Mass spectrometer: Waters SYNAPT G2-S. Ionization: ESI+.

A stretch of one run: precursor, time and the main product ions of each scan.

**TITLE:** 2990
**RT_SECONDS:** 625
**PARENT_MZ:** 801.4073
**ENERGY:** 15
ProductMz;abundance (%)
73.0414;64
118.0667;47
120.0819;63
183.1521;54
420.2741;43
424.1801;45
441.1534;47
485.1941;58
519.2975;39
527.6221;46
529.7388;43
572.9713;70
576.3217;100
661.4600;39
684.3539;71
702.0489;41
717.4085;39
721.9032;98
742.3611;52
762.7884;57
781.8956;54
793.7653;54
END

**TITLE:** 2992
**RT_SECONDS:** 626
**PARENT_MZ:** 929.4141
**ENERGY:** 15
ProductMz;abundance (%)
60.0633;40
84.0834;52
111.0299;34
162.0699;57
791.2947;38
852.1322;35
854.4383;100
855.0034;42
857.7057;51
861.4239;57
871.8249;48
876.6146;41
887.6115;44
888.9335;42
890.3408;36
897.9578;39
908.1881;63
909.2094;46
909.4451;52
918.2588;53
920.0240;67
927.0794;37
END

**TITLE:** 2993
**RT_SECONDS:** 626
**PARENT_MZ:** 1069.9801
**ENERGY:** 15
ProductMz;abundance (%)
367.1462;48
391.4797;98
690.3731;46
745.5646;68
800.4161;54
844.5898;45
856.4229;43
889.8913;66
897.8074;56
903.3106;80
906.3121;65
909.0735;43
944.2448;47
948.3722;50
956.4081;46
997.3982;77
1003.6131;89
1043.5353;73
1055.2285;100
1055.8927;87
1066.2535;65
1067.3104;50
END

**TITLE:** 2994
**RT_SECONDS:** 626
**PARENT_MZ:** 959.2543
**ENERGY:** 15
ProductMz;abundance (%)
488.2687;40
657.8430;41
728.2557;39
739.9423;100
763.0930;35
792.9009;60
793.7602;45
808.7742;52
831.5279;41
832.5518;60
839.9078;34
841.6154;48
848.0572;85
849.4550;40
856.4424;44
862.0446;36
864.6411;40
886.1334;35
899.4753;60
914.5486;34
951.5491;75
957.4949;72
END

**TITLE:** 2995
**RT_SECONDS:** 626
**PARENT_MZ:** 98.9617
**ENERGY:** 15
ProductMz;abundance (%)
87.2649;3
87.8560;100
87.8696;3
87.8945;3
90.5223;14
END

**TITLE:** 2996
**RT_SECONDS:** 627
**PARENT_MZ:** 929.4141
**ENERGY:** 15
ProductMz;abundance (%)
215.1378;22
637.7518;28
702.9761;29
705.0609;21
738.5964;100
766.4376;25
791.4259;36
828.1611;47
845.5833;22
852.7843;36
877.9797;80
894.9394;20
899.2568;33
900.7933;39
904.8063;34
905.5499;32
911.3262;31
916.3045;47
917.8393;22
924.4883;26
924.9865;29
925.8837;29
END

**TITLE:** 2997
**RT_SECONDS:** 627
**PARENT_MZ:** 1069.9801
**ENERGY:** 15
ProductMz;abundance (%)
617.5152;36
667.3382;71
696.3505;36
773.8047;60
779.7560;37
800.8478;58
860.8760;67
861.1017;44
883.5201;50
899.2657;40
903.0021;53
903.0835;60
907.9443;38
925.4537;46
930.2209;100
934.8107;34
935.0059;43
952.8810;51
957.5372;35
992.7007;47
1044.5426;49
1066.0409;46
END

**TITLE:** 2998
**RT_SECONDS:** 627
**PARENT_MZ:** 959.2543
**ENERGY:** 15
ProductMz;abundance (%)
209.2272;27
663.3210;73
733.8244;23
763.1832;35
776.8854;100
786.9886;25
796.0623;31
836.8264;28
838.7861;39
848.9713;31
853.8251;24
863.4635;30
866.5473;41
874.1768;24
880.7853;30
885.4308;31
895.1216;48
911.2270;55
913.1068;24
917.3002;23
941.1580;44
954.4857;34
END

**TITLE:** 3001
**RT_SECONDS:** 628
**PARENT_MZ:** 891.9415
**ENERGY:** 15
ProductMz;abundance (%)
52.9234;49
91.8707;33
94.0451;76
102.0569;39
151.9384;51
377.7088;48
617.7382;37
773.0101;51
785.7056;31
804.1334;39
813.1485;40
818.4182;66
837.5146;49
846.2010;32
847.9238;31
858.0179;82
860.6242;32
860.7747;73
862.1067;100
864.7184;34
870.0595;38
883.2990;44
END

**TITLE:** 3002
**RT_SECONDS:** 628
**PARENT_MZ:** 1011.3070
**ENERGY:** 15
ProductMz;abundance (%)
173.8371;43
181.8720;50
223.1291;38
317.1466;49
568.8132;44
716.3107;51
752.1503;38
776.4029;86
778.2093;100
791.6477;39
805.2894;91
843.4214;42
861.7127;40
875.8577;42
882.0192;42
888.2230;51
943.7659;41
954.0864;42
956.3267;51
983.1761;45
990.3688;53
994.6630;41
END

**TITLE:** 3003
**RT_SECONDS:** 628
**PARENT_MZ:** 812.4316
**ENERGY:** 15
ProductMz;abundance (%)
184.0750;36
355.2886;100
392.8354;84
508.2690;40
545.7938;43
547.7943;27
558.8265;38
626.0770;54
672.0588;30
698.5411;31
700.8875;31
733.6181;28
737.3881;52
750.8022;37
760.4267;30
767.9473;28
773.6574;31
777.0467;39
791.2230;31
794.4481;30
804.3561;27
806.5811;42
END

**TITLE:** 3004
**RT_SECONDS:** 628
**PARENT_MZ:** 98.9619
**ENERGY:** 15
ProductMz;abundance (%)
82.7889;39
85.8760;21
94.2387;100
END

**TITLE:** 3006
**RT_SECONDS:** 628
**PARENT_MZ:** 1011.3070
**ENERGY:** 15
ProductMz;abundance (%)
191.0273;100
239.1985;55
426.9987;27
630.0977;9
704.1756;9
708.0732;12
734.8502;8
826.4364;14
827.1436;9
830.9005;10
865.9805;9
874.0506;8
902.6032;9
906.7996;24
914.4061;10
942.6742;12
975.4393;9
980.5655;10
992.1315;12
996.3060;9
1007.0640;24
1008.4813;10
END

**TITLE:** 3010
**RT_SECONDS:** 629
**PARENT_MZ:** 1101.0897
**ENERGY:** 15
ProductMz;abundance (%)
860.9670;67
916.2731;57
916.9134;99
924.5509;48
937.3200;46
944.2322;100
956.3114;57
969.1812;79
987.9977;45
994.7559;58
995.8540;51
1003.6060;44
1008.0422;72
1013.8796;59
1020.3200;68
1021.4095;46
1026.8264;50
1041.7317;52
1043.8866;64
1059.0719;48
1059.2994;64
1085.7903;52
END

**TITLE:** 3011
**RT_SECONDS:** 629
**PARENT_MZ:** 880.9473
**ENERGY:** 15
ProductMz;abundance (%)
86.0970;59
563.9151;51
641.8321;58
649.9917;46
686.3232;48
721.4009;98
722.5287;57
750.0801;81
784.1048;79
801.8967;62
810.6040;45
811.9647;76
818.2186;80
823.2385;48
823.9472;51
833.4414;87
835.4175;71
851.6870;100
852.0414;64
873.4004;68
874.4684;71
879.4447;68
END

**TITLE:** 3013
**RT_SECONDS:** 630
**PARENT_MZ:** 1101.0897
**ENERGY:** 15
ProductMz;abundance (%)
80.8947;100
129.1031;11
222.2597;66
278.0990;15
444.7244;11
627.8143;14
758.7583;23
776.1593;13
779.9758;11
844.4307;18
865.2504;11
888.4168;11
903.3212;11
908.3309;12
913.4786;16
921.8729;9
979.5231;13
1008.2365;9
1049.3058;11
1070.5149;16
1079.0386;15
1090.6929;14
END

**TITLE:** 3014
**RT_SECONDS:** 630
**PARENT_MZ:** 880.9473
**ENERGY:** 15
ProductMz;abundance (%)
72.0820;39
129.1026;28
300.3672;22
309.1392;21
431.4313;17
559.8068;22
625.9832;19
631.3878;17
640.3873;20
668.1537;21
681.9573;24
714.9193;32
715.3705;26
738.5756;23
800.1003;50
804.4067;23
843.6308;32
862.1602;30
863.1621;23
865.2191;34
873.0980;100
877.2621;29
END

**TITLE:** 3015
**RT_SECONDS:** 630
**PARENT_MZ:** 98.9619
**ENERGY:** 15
ProductMz;abundance (%)
74.8013;100
END

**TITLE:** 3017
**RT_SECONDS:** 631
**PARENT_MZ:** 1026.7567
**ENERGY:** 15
ProductMz;abundance (%)
123.9721;49
158.0518;38
720.8685;39
900.4028;38
914.8353;100
932.9335;61
941.5197;49
946.0414;59
947.6846;42
952.2772;83
958.2307;65
958.7100;72
975.6165;41
985.3140;48
990.2152;84
992.2709;64
992.6501;37
997.2678;61
998.8785;39
1002.3570;39
1008.1351;53
1010.8740;38
END

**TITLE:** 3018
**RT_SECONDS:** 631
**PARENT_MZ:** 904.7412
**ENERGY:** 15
ProductMz;abundance (%)
262.2986;45
288.8473;100
738.3138;34
745.4699;26
778.2795;55
802.0058;32
806.5553;75
806.7535;42
812.2012;28
813.9507;41
837.3094;45
838.0316;60
840.6922;32
846.8916;29
855.5246;30
879.4342;28
886.1726;35
892.6870;36
892.8115;31
896.3580;24
897.1348;23
902.2438;58
END

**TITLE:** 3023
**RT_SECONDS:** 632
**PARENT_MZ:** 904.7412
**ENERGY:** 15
ProductMz;abundance (%)
97.1129;100
120.0828;11
315.9986;28
329.6776;28
346.6682;17
468.5515;13
552.7557;12
601.5928;14
735.4251;14
741.4699;31
782.1510;20
788.9283;14
800.4088;14
837.4326;19
854.7506;27
867.9485;14
868.7441;18
878.8681;15
883.7674;15
887.1412;22
893.9641;12
898.1716;17
END

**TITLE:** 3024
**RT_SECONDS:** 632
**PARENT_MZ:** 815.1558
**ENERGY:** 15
ProductMz;abundance (%)
129.1036;17
184.0750;15
192.1466;16
328.7493;100
460.2773;11
483.7046;20
494.8379;15
525.3339;13
555.3997;12
608.8063;12
636.6742;16
671.3752;43
739.0563;14
758.1213;19
767.5325;17
768.0154;27
770.6605;15
781.2755;23
784.5710;39
786.8079;21
799.9291;16
811.4039;18
END

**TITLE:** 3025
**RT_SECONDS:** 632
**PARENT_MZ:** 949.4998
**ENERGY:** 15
ProductMz;abundance (%)
517.3956;47
531.3731;64
583.2058;79
718.9964;49
765.9213;100
792.0468;63
797.2217;89
810.2653;53
847.1881;49
859.4670;55
861.6276;61
883.4738;53
884.4976;47
893.1650;45
896.0568;47
901.8956;48
935.5207;53
940.1053;46
944.2316;45
945.5013;43
947.3021;94
947.4979;90
END

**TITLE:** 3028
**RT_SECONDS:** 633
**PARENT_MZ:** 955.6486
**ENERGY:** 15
ProductMz;abundance (%)
91.0553;85
103.9200;37
126.1113;56
133.9431;39
140.8281;42
364.1051;50
777.1096;38
789.0060;36
876.0933;56
880.7353;42
894.7753;36
895.5933;60
910.1995;50
914.2609;67
916.9698;56
920.0080;93
929.5782;100
933.4191;91
938.7304;50
938.8986;38
942.2313;89
942.4276;59
END

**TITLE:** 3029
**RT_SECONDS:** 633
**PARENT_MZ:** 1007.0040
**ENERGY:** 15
ProductMz;abundance (%)
468.3137;45
599.9076;56
628.3760;42
679.7656;68
753.3962;54
800.4764;50
801.0737;84
824.8186;94
830.7282;73
844.6633;60
852.3803;46
862.7209;42
887.1807;60
903.7561;79
954.1241;100
968.5600;50
977.1240;77
985.3482;60
991.5032;92
996.0944;68
1000.1816;89
1003.6950;56
END

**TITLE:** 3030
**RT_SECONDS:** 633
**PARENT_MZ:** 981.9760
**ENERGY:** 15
ProductMz;abundance (%)
735.5992;26
743.3887;31
780.7239;22
797.5451;55
813.6834;39
817.8854;32
841.6514;37
850.0331;42
854.6653;24
857.3995;47
871.6382;40
884.8782;24
885.4528;26
887.8397;31
913.1535;24
913.7086;40
915.3201;23
937.8333;33
951.1479;26
968.6780;69
979.3815;100
981.9647;39
END

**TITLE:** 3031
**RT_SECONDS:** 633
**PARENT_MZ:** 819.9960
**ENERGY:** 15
ProductMz;abundance (%)
86.0984;25
183.1483;17
201.0422;21
229.0954;19
252.1446;18
343.3693;77
348.1134;100
396.1085;19
432.1633;21
600.5844;47
619.3445;26
652.1367;22
701.3447;18
715.5041;31
749.3810;19
754.5318;23
766.1039;49
768.2067;21
768.5492;73
784.8574;21
805.0660;45
812.2349;17
END

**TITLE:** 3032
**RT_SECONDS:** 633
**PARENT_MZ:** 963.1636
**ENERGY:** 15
ProductMz;abundance (%)
162.9025;66
198.9404;100
634.5852;11
635.4083;14
637.0585;13
672.3887;11
757.3862;16
802.3369;16
815.0994;21
891.1432;12
895.1018;13
895.8793;14
913.3595;13
916.2148;11
916.7267;18
932.6523;10
934.3685;10
945.3668;11
947.0424;35
952.8474;10
959.9376;19
960.8896;17
END

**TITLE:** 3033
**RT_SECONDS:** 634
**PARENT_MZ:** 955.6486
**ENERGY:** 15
ProductMz;abundance (%)
355.2348;12
448.6640;100
476.2599;16
484.2533;14
530.3265;12
664.3558;13
716.6237;15
757.4130;11
783.9362;16
813.2954;21
837.4649;11
839.7037;16
841.3770;16
858.9026;11
871.9861;14
884.5791;22
893.6573;33
899.7408;18
901.9421;11
907.3608;16
917.8234;11
925.6266;12
END

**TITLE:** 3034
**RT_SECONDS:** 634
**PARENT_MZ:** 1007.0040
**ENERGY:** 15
ProductMz;abundance (%)
302.0113;100
435.9131;19
667.8882;19
701.5873;24
749.3717;22
776.6050;20
797.1605;34
846.4599;23
863.3600;18
863.4763;19
887.2880;28
897.4781;25
909.3477;21
910.6068;18
912.2866;18
933.4457;22
940.4719;41
952.0875;19
960.4934;26
962.7211;22
994.3185;44
1004.4250;35
END

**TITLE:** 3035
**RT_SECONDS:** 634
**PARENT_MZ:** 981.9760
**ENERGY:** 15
ProductMz;abundance (%)
70.0669;37
136.0761;47
275.1896;42
681.7302;97
728.9151;48
748.6362;100
756.5140;56
770.2373;46
773.6096;39
790.7076;57
797.5736;52
804.9973;58
822.8697;36
824.2305;44
841.1942;47
850.8011;62
871.8054;96
891.3741;39
899.4716;71
900.4268;38
933.1628;38
965.1121;41
END

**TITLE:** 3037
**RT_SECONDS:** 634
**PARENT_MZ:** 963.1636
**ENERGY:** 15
ProductMz;abundance (%)
446.2786;64
691.9081;81
703.4411;77
742.3926;56
743.3084;55
787.2116;65
813.8776;94
838.5215;65
855.6321;49
856.9853;78
865.7450;65
868.0631;67
880.2294;79
898.7747;100
902.8235;72
907.3094;51
917.3002;54
917.6577;54
927.0803;52
929.4540;94
932.5528;84
946.4999;85
END

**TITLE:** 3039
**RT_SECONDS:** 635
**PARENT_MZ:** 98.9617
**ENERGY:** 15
ProductMz;abundance (%)
50.9017;16
56.0114;11
56.0538;7
57.0726;11
57.9455;23
59.9700;51
65.9054;6
65.9764;15
67.9727;73
69.9228;100
71.0297;67
73.8750;13
73.9182;7
77.9084;37
79.0011;12
84.1134;28
92.0027;11
92.0261;43
93.8758;17
95.1265;75
END

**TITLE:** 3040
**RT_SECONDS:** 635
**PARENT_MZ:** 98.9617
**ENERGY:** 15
ProductMz;abundance (%)
66.3416;100
94.3855;79
END

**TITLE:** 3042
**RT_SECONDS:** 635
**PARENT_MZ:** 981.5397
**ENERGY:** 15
ProductMz;abundance (%)
55.9810;44
103.8621;78
675.1661;49
823.2197;38
866.7607;47
868.5933;67
871.7691;63
873.2653;77
875.5343;54
910.7388;37
914.9211;39
916.0364;100
918.9629;42
921.1848;40
922.6431;36
924.2795;57
933.0292;47
941.1613;54
944.6342;40
948.5417;93
968.4545;38
968.9994;58
END

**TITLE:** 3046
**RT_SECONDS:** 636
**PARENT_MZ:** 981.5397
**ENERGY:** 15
ProductMz;abundance (%)
389.8065;100
468.1637;16
472.2001;12
734.2103;17
791.1429;12
812.8783;16
848.8998;24
863.7112;13
894.8404;24
903.3238;12
919.4001;24
932.4814;23
942.4591;21
950.7084;12
957.1268;21
957.1556;46
964.3332;15
964.4127;21
966.1100;43
967.0543;17
972.6511;29
979.6960;14
END

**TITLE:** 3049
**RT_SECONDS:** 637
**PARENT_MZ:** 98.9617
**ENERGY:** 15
ProductMz;abundance (%)
85.9296;100
END

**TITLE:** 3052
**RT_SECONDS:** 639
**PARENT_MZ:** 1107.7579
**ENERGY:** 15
ProductMz;abundance (%)
189.9276;71
316.2907;58
343.7102;38
377.1729;59
427.4615;28
762.6449;29
806.3380;100
834.5901;34
839.4779;29
871.2004;38
900.7363;35
983.1608;31
985.2660;94
1008.1010;27
1020.3638;41
1034.4283;35
1034.8234;45
1052.6978;39
1089.5266;47
1092.1232;36
1097.9498;38
1102.7257;42
END

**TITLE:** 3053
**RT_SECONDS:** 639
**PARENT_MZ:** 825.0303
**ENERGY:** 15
ProductMz;abundance (%)
169.1342;17
285.9978;17
335.8497;100
362.8883;27
545.3258;18
588.8872;24
596.3254;33
599.3636;29
606.3036;19
619.8274;25
628.2498;36
680.2640;24
684.8207;33
714.6477;26
722.5551;33
743.1763;45
743.4001;24
744.1757;27
754.6602;19
772.6671;17
781.0781;21
796.9258;20
END

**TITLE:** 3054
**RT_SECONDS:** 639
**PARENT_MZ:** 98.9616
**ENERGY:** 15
ProductMz;abundance (%)
80.0143;100
END

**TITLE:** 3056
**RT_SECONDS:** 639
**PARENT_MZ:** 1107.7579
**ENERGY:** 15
ProductMz;abundance (%)
152.0580;38
295.9716;67
430.9941;78
506.7574;46
640.3408;32
650.3596;71
694.8721;32
702.3940;40
729.7870;58
731.0048;100
767.4764;34
878.4928;62
881.1908;39
913.4185;76
914.8594;70
977.8706;38
1014.1371;48
1022.1844;62
1025.6676;68
1055.7201;32
1056.3954;40
1081.9552;58
END

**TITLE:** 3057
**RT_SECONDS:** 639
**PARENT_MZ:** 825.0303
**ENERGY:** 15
ProductMz;abundance (%)
72.0835;53
129.1037;46
136.0755;45
284.7314;48
540.3323;70
606.0017;53
617.9413;48
623.2039;71
624.9863;81
665.2899;43
678.6390;63
683.8310;43
691.0403;54
695.6270;48
708.5797;50
712.7924;100
724.4655;60
747.3828;92
768.9994;63
801.9376;46
816.2062;51
821.0414;71
END

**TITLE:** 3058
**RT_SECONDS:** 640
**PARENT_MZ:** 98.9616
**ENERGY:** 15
ProductMz;abundance (%)
52.4001;100
53.6899;23
56.5835;12
61.7979;38
71.0803;20
END

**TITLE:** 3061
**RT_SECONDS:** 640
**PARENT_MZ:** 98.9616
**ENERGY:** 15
ProductMz;abundance (%)
84.2428;100
87.5486;70
END

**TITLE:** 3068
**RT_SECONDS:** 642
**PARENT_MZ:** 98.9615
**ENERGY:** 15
ProductMz;abundance (%)
61.8491;100
END

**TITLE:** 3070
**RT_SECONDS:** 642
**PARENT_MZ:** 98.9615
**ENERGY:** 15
ProductMz;abundance (%)
59.3455;100
END

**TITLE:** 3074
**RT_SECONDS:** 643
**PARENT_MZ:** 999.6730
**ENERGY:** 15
ProductMz;abundance (%)
108.8529;37
247.7808;41
292.3414;30
481.3242;26
563.3051;26
627.4097;61
644.9139;44
682.3702;34
704.7316;36
707.6223;69
707.9911;30
849.4029;100
870.8651;29
882.6279;33
915.7985;28
948.3661;50
953.2419;31
965.0435;44
967.8444;34
976.6721;57
992.2305;31
999.6632;53
END

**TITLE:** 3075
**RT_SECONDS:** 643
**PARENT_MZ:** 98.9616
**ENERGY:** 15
ProductMz;abundance (%)
84.1542;6
86.6773;100
88.6399;7
88.7388;6
90.0749;6
90.3188;6
94.0289;10
96.3117;8
END

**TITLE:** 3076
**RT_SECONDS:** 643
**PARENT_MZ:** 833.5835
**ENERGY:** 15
ProductMz;abundance (%)
86.0982;22
120.0760;25
120.0841;24
129.1010;25
212.1207;22
251.1302;23
276.2000;25
488.0991;100
530.2488;22
560.2656;31
587.5930;34
602.1064;33
667.7711;23
683.3873;25
711.1967;44
743.0734;24
766.6292;35
773.7601;27
779.0550;28
787.0114;22
823.3381;55
823.6962;64
END

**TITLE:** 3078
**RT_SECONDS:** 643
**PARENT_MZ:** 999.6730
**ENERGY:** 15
ProductMz;abundance (%)
373.7490;56
543.5520;51
698.3273;49
788.7412;58
850.2033;36
878.7753;42
892.2127;37
909.5208;68
910.9017;39
917.5964;35
921.9156;37
929.2541;47
935.2770;48
943.6465;42
952.9147;100
957.3843;40
978.0486;61
979.1809;76
990.7672;35
993.3365;57
993.3650;40
996.9635;65
END

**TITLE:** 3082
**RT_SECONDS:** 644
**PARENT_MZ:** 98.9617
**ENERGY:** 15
ProductMz;abundance (%)
52.7572;49
73.4342;100
97.0757;85
END

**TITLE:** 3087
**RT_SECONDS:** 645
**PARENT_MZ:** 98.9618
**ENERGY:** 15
ProductMz;abundance (%)
51.1798;18
54.7605;46
66.4486;12
88.0545;100
END

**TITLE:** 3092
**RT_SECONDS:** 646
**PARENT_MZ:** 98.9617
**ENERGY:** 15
ProductMz;abundance (%)
68.5917;100
75.3049;44
END

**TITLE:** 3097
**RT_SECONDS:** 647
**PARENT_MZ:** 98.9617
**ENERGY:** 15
ProductMz;abundance (%)
55.4752;83
84.2309;25
89.7648;100
END

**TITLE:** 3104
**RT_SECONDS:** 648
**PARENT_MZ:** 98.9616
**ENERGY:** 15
ProductMz;abundance (%)
89.4145;28
93.3726;100
END

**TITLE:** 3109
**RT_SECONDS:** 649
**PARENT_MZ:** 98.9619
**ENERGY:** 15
ProductMz;abundance (%)
69.1510;100
END

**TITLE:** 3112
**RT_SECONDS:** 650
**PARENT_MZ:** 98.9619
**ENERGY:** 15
ProductMz;abundance (%)
65.5449;100
END

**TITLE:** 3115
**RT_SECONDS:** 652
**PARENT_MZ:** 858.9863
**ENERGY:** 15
ProductMz;abundance (%)
75.8961;24
85.1098;100
115.0400;40
126.0733;36
158.9160;46
201.9309;20
205.2413;27
233.2009;35
416.4726;62
667.1976;23
744.1199;22
746.5523;28
771.4092;34
784.4136;73
805.3720;20
814.2082;25
832.1345;70
833.2631;24
837.8143;36
841.5693;23
845.1849;22
853.5744;36
END

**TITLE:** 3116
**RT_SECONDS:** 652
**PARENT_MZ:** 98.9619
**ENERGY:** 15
ProductMz;abundance (%)
59.3767;49
67.5934;100
82.9062;38
83.7177;83
END

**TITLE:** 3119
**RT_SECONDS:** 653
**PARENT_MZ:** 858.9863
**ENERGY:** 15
ProductMz;abundance (%)
84.0807;76
110.0729;57
115.0886;56
271.1092;35
300.1197;47
401.1155;86
428.7375;56
512.3077;55
545.6031;40
608.8172;100
630.2073;71
647.7064;50
653.3747;58
679.0467;60
680.8514;42
699.3918;64
753.9316;44
791.4197;69
814.9590;36
824.9451;47
833.4335;48
839.4475;39
END

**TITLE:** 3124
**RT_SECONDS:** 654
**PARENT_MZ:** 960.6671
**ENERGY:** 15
ProductMz;abundance (%)
281.7303;42
416.8996;34
820.8071;100
821.2614;36
826.6371;66
857.5851;45
867.6752;44
892.7252;56
893.4396;40
899.9610;40
906.7703;80
911.6348;53
918.8429;75
925.4927;41
927.6561;42
929.7031;45
930.3795;45
942.2042;45
943.6030;41
944.5100;34
952.6580;35
959.0824;47
END

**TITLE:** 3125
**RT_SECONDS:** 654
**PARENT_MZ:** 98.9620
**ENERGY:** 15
ProductMz;abundance (%)
69.1645;100
84.7668;20
85.6005;14
93.9754;37
END

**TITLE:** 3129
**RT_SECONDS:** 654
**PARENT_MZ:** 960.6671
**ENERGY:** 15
ProductMz;abundance (%)
120.0818;27
152.1078;31
239.7798;32
338.6820;24
510.7775;27
585.9838;32
684.1097;41
779.1254;100
794.1211;44
805.7531;25
814.8005;46
840.4697;41
857.6374;29
872.7106;73
873.5024;35
889.7429;26
892.2238;32
895.5859;32
898.0674;32
909.6643;29
936.4711;34
936.9722;26
END
